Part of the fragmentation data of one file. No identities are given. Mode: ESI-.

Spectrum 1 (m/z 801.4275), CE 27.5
801.4278:100 197.1176:67 61.9870:14 341.2330:13 171.1018:12 59.0126:11 71.0125:10 149.0446:7 191.0554:7 225.1485:7 161.0237:7 179.1070:6 209.1173:6 97.0645:6 193.1222:5 69.0332:5 101.0232:5 113.0234:4 161.0959:4 211.1329:4 243.1599:4 241.1076:4 116.9273:4 135.0441:4 133.0282:4 253.0927:4 96.9589:3 125.0960:3 85.0283:3 198.1213:3 151.1119:3 163.0392:3 87.0074:3 83.0489:2 93.0334:2 225.1123:2

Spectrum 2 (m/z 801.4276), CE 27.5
801.4282:100 197.1176:71 71.0125:16 171.1017:15 61.9870:14 59.0126:13 341.2332:12 149.0447:11 225.1493:8 191.0555:7 209.1184:7 179.1069:7 69.0331:7 161.0236:6 101.0231:5 96.9588:5 193.1227:5 151.1120:5 253.0924:5 97.0644:5 116.9272:4 161.0960:4 163.0388:4 113.0234:4 85.0281:4 84.0204:4 125.0962:4 207.1022:4 198.1214:4 225.1124:3 73.0282:3 179.0343:3 243.1592:3 211.1332:3 133.0282:3 164.0428:3

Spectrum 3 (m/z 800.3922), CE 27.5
61.9870:100

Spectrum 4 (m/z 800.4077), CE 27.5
61.9870:100

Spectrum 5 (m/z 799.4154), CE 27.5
80.9639:100 709.3835:95 225.0071:29 799.4146:26 94.9796:23 710.3868:22 164.9855:18 79.9560:18 781.4033:12 71.0125:10 78.9846:9 148.9904:8 152.9852:8 134.9748:7 85.0282:4 106.9798:4 122.9747:4 453.1419:4 125.0235:4 87.0077:4 101.0234:4 206.9961:3

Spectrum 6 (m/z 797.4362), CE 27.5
797.4357:100 80.9639:64 225.0070:19 94.9796:15 164.9856:12 79.9560:10 71.0125:6 148.9905:6 152.9855:6 78.9846:6 134.9748:4 125.0235:3 106.9796:3 87.0075:3 122.9751:3 85.0283:2 206.9965:2

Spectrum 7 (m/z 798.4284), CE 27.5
61.9870:100

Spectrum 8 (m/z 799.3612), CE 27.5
71.0125:100 163.0392:63 207.1020:59 225.1128:48 119.0491:35 59.0125:35 623.2549:35 397.1352:24 89.0232:24 109.0647:22 145.0285:20 230.0940:17 163.1120:16 415.1454:16 101.0232:16 113.0234:14 201.0548:12 85.0282:12 201.1125:9 624.2643:9 97.0282:9 191.0554:8 161.0236:8 229.0863:8 171.1016:7 73.0282:7 143.0339:7 179.0345:7 87.0075:7 235.0818:6 181.1224:6 117.0335:6 209.1181:6 119.0347:6 135.0446:6 307.0819:6

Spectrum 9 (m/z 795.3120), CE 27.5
116.9275:100 99.9246:10 61.9871:7 117.0182:7 117.9276:5

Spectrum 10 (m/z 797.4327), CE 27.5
207.1020:100 293.2122:86 61.9870:74 109.0648:39 737.4110:35 225.1128:34 253.0924:30 59.0124:19 163.1118:18 223.1345:15 461.2046:14 195.1380:10 275.2011:10 209.1177:9 294.2145:9 101.0232:8 738.4164:8 235.0817:7 443.1910:7 89.0231:7 208.1055:7 71.0125:6 97.0284:5 291.1954:5 181.1224:5 719.3990:4 78.9577:3 83.0489:3 123.0436:3 96.9591:3 135.0804:3 161.0956:3 197.1159:3

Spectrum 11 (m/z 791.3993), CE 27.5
291.1964:100 209.1178:72 61.9870:62 293.2122:59 207.1019:47 78.9578:41 71.0125:40 225.1124:27 253.0927:27 171.1017:24 227.1284:17 59.0125:14 109.0648:13 152.9949:11 461.2029:10 292.2006:9 791.3976:9 737.4141:9 89.0230:7 211.1339:7 294.2141:6 163.1124:6 210.1217:6 101.0233:6 235.0829:6 275.2016:5 327.2172:5 705.3168:5 85.0282:4 113.0229:4 195.1377:4 80.9637:4 125.0961:4 673.6007:4 83.0488:3 153.1004:3

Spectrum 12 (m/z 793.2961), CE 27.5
116.9275:100 117.0182:11 99.9246:9 117.9276:5 73.0282:4

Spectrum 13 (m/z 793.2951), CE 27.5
116.9275:100 117.0182:20 99.9246:10 73.0282:9 117.9275:4

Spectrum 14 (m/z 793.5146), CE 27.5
80.9640:100 793.5102:83 542.6367:36 511.7942:36 316.6983:32 68.0889:32 452.5147:32 381.8104:31 501.5590:31 95.9734:30 155.8786:29 326.9922:29 158.8684:29 225.2202:28

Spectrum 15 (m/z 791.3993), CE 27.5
61.9870:100 209.1177:61 309.2068:47 791.3922:26 227.1290:19 59.0124:16 78.9576:15 197.1172:13 253.0927:13 291.1956:11 71.0126:11 116.9277:8 211.1327:8 171.1019:8 152.9949:6 191.0549:5 310.2082:5 207.1019:5 161.0233:5 89.0229:5 293.2104:5 734.0372:5 73.0281:5 179.0337:4 80.9637:4 362.2361:4 507.5839:4 623.4949:4 173.0441:4 516.3539:4 101.9830:3 420.0173:3 75.0672:3 225.1145:3

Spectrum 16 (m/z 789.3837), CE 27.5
61.9870:100 209.1177:44 71.0126:42 309.2077:42 78.9577:35 207.1023:32 171.1021:32 253.0922:27 789.3849:26 753.4092:24 225.1126:22 291.1975:20 307.1937:19 59.0125:19 109.0645:14 152.9953:14 88.9868:12 289.1812:11 197.1172:11 227.1283:10 101.0232:10 461.2027:9 89.0232:9 327.2173:8 83.0490:7 771.4091:7 211.1336:7 235.0825:7 293.2134:7 185.1178:6 87.0073:6 311.2237:6 167.1080:5 96.9592:5 90.8929:5 125.0954:5

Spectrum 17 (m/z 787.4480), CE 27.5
293.2120:100 71.0125:89 207.1019:54 209.1175:49 78.9577:46 225.1126:43 787.4480:42 61.9870:40 291.1963:38 171.1015:27 59.0125:26 253.0926:25 152.9948:21 109.0646:14 195.1381:13 294.2148:12 101.0231:12 197.1175:12 737.4083:12 163.1120:12 191.0549:11 87.0075:10 201.1124:9 445.2010:9 181.1221:8 341.2333:8 275.2012:7 461.2020:7 227.1283:7 235.0818:7 223.1334:6 99.0077:6 208.1050:6 211.1334:6 85.0282:6 226.1156:6

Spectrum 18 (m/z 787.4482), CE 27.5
209.1176:100 341.2329:60 253.0926:16 171.1017:13 227.1284:11 225.1490:9 71.0125:8 59.0125:7 193.1227:6 342.2367:6 83.0489:5 97.0647:5 210.1210:5 235.0817:5 101.0232:5 116.9275:5 89.0231:4 61.9870:4 163.1118:4 243.1599:4

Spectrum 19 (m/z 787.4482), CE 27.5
209.1176:100 309.2070:42 197.1176:20 59.0125:19 71.0125:19 291.1966:18 227.1286:17 253.0926:16 61.9870:13 171.1018:12 210.1213:8 225.1124:8 169.1227:7 163.1117:6 87.0074:6 207.1020:6 211.1328:5 101.0230:5 191.0546:5 78.9577:5 165.1270:5 235.0816:5 89.0229:4 289.1809:4 307.1920:4 83.0490:4 179.0340:4 161.0233:4 201.1124:4 111.0804:4 135.0437:4 310.2109:3 125.0959:3 161.0445:3

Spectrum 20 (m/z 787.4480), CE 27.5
209.1177:100 309.2069:45 59.0125:31 197.1176:28 253.0925:21 71.0126:20 61.9870:18 227.1284:16 291.1962:15 171.1020:13 191.0554:11 161.0236:10 78.9577:10 101.0233:8 179.0342:8 211.1331:8 210.1212:7 87.0076:7 89.0233:7 235.0817:7 225.1123:6 85.0282:6 80.9637:6 135.0442:6 83.0489:5 133.0286:5 207.1025:5 111.0805:5 163.1125:5 113.0232:5 341.2338:5 277.2170:4 201.1124:4 255.2328:4 310.2108:4 169.1221:4

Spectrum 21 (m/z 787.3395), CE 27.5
163.0393:100 119.0492:57 337.0928:48 191.0556:12 173.0448:4 164.0424:3 338.0959:3

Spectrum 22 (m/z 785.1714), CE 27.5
121.0284:100 209.0450:69 401.0873:11 313.0716:5 210.0485:4 61.9870:4 122.0317:3

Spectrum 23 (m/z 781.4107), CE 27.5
781.4098:100 78.9577:40 80.9639:39 209.1177:35 255.2326:22 241.0114:20 61.9870:14 225.0071:12 96.9684:9 79.9561:8 94.9797:8 152.9949:7 164.9854:5 71.0125:4 83.0489:4 763.3958:4 163.1117:3 78.9845:3 148.9906:3 227.1283:3 223.0011:2 152.9847:2 210.1212:2 85.0281:2 134.9744:2 206.9963:2 256.2354:2 525.1685:2 106.9797:2 125.0233:2 81.0334:2 165.1273:2 363.1209:2 122.9746:1 70.9750:1 101.0233:1

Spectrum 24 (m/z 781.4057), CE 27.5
781.4062:100 80.9639:87 79.9561:33 763.3938:25 225.0069:25 94.9796:16 164.9855:12 78.9578:9 209.1177:8 71.0125:8 255.2327:7 78.9846:7 148.9906:6 152.9845:6 134.9745:6 241.0116:5 85.0283:5 106.9797:4 125.0231:4 764.3958:4 122.9742:4 206.9961:4 61.9869:4 101.0229:3 87.0074:3

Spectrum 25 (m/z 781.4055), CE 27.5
781.4047:100 80.9639:76 61.9870:38 225.0069:21 79.9560:20 94.9796:18 164.9856:13 763.3941:13 78.9578:9 71.0126:8 209.1180:8 255.2330:7 148.9907:6 78.9846:6 134.9747:5 152.9844:4 122.9746:4 241.0114:4 223.1325:3 101.0233:3 125.0234:3 85.0285:3 106.9798:3 764.3943:3 87.0074:3 206.9963:3 59.0126:2 82.9597:2

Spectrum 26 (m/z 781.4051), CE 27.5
781.4048:100 80.9639:88 225.0069:29 94.9796:21 79.9560:20 164.9854:13 61.9870:12 763.3943:11 71.0125:9 78.9577:7 78.9846:7 134.9748:7 148.9905:7 255.2320:7 152.9852:6 209.1176:6 106.9797:5 85.0282:4 241.0121:4 206.9965:4 122.9746:3 125.0232:3

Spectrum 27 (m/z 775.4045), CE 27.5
293.2124:100 209.1177:70 78.9578:48 61.9870:30 253.0925:28 227.1289:21 152.9949:20 171.1015:13 294.2158:12 59.0125:11 71.0125:11 295.2278:11 275.2007:7 211.1331:6 311.2238:5 235.0824:5 201.1125:5 195.1396:5 210.1208:5 179.0350:5 96.9587:5 101.0230:4 327.2174:4 161.0229:4 191.0559:4 445.2042:4 447.2156:4 277.2167:4 87.0073:4 96.9682:3 695.2812:3

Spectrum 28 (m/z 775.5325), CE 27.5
61.9870:100

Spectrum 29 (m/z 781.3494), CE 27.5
88.9868:100 61.9870:43 60.9918:18 89.0231:15

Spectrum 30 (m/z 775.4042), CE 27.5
209.1178:100 293.2121:60 775.4108:33 78.9578:20 227.1283:19 253.0926:12 61.9871:11 445.2058:9 152.9947:9 59.0125:6 235.0813:6 294.2164:6 71.0742:5 210.1210:5 171.1011:5 211.1346:4 293.1805:4 463.2099:4 96.9589:3 101.0234:3

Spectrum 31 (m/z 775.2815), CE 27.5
59.0125:100 89.0232:83 71.0125:75 165.0184:59 101.0232:44 369.1339:41 119.0339:39 225.0763:38 195.0654:33 180.0419:29 113.0233:26 339.0872:20 547.1967:15 85.0283:14 179.0340:14 137.0234:11 179.0551:11 72.9918:9 191.0552:9 143.0342:8 354.1106:7 87.0075:7 210.0525:6 95.0126:5 149.0440:5 161.0447:5 323.0935:5 58.0047:4 131.0337:4 370.1380:4 308.0682:4 311.0920:3 548.2020:3

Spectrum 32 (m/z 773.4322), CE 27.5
71.0126:100 293.2123:79 171.1018:67 61.9871:42 291.1964:34 78.9577:28 209.1180:27 773.4312:24 201.1129:20 59.0126:20 253.0926:20 152.9948:14 207.1021:13 225.1125:12 294.2159:10 211.1336:10 199.0970:9 195.1390:9 197.1175:8 111.0804:8 96.9589:7 275.2018:7 311.2212:7 223.1335:7 227.1288:6 292.1995:6 309.2035:6 109.0650:5 327.2170:5 463.2108:5 235.0826:5 101.0234:5 172.1046:5 127.1120:5 445.1987:5 72.0157:4

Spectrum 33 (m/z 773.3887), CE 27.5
293.2122:100 61.9871:78 78.9577:57 207.1015:56 737.4119:49 152.9951:38 253.0926:34 295.2290:29 209.1184:27 88.9867:24 225.1125:20 163.1120:19 59.0125:18 171.1018:18 71.0126:16 101.0230:13 109.0646:13 96.9684:12 327.2168:11 89.0232:11 211.1320:10 445.1982:10 80.9637:9 294.2180:9 719.3875:9 195.1387:9 191.0557:9 227.1285:8 443.1952:7 193.2206:7 55.9329:7 247.9967:6 275.2005:6

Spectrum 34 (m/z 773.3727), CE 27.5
209.1177:100 609.2341:57 641.2604:42 59.0125:31 61.9870:30 227.1285:30 152.0710:27 285.1239:26 565.2443:23 161.0244:18 122.0604:18 191.0553:16 213.1029:14 327.2178:13 642.2624:13 149.0444:13 400.1658:13 641.3879:11 134.0600:11 239.1185:11 85.0282:11 241.1342:10 89.0228:10 135.0439:10 71.0125:10 445.2061:9 96.9589:9 358.1562:9 101.0233:9 136.0518:9 610.2384:8 165.0913:8 179.0342:7 171.1021:7 637.3217:7 73.0282:6

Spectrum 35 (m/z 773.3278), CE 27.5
96.9589:100 78.9578:6 171.1017:3

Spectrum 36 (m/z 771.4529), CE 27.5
209.1176:100 293.2123:64 59.0125:21 253.0925:21 61.9871:19 71.0125:16 171.1020:14 78.9578:13 207.1018:12 327.2168:11 227.1288:10 225.1131:9 309.2056:7 210.1208:7 195.1388:7 109.0648:7 294.2149:6 211.1334:6 83.0491:5 291.1963:5 152.9948:5 201.1122:5 223.1336:5 163.1118:4 101.0232:4 275.2011:4 235.0818:3 87.0074:3 445.2052:3 461.1995:3 89.0233:3 94.9798:3

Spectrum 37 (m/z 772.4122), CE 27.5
61.9870:100 116.9274:56 117.9275:20 99.9246:5 117.0182:4

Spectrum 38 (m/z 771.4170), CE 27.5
209.1176:100 325.2018:32 327.2174:30 207.1020:29 253.0926:21 61.9870:20 109.0647:17 227.1283:15 771.4168:13 171.1018:13 197.1175:13 225.1126:13 211.1334:12 59.0125:10 163.1120:9 210.1212:8 71.0125:7 83.0489:7 235.0818:7 307.1908:5 85.0282:5 309.2070:5 101.0232:5 289.1809:4 89.0232:4 113.0234:4 229.1440:4 461.2011:3 97.0283:3 97.0646:3

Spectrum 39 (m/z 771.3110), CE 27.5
116.9275:100 99.9246:10 61.9870:8 117.0183:8 117.9275:5 73.0282:3

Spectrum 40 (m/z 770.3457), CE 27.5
61.9870:100 209.1178:5

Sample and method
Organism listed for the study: Liriodendron chinense
Acquired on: Q Exactive
Study: Reference metabolome of Liriodendron chinense, several tissues, redundant spectra removed
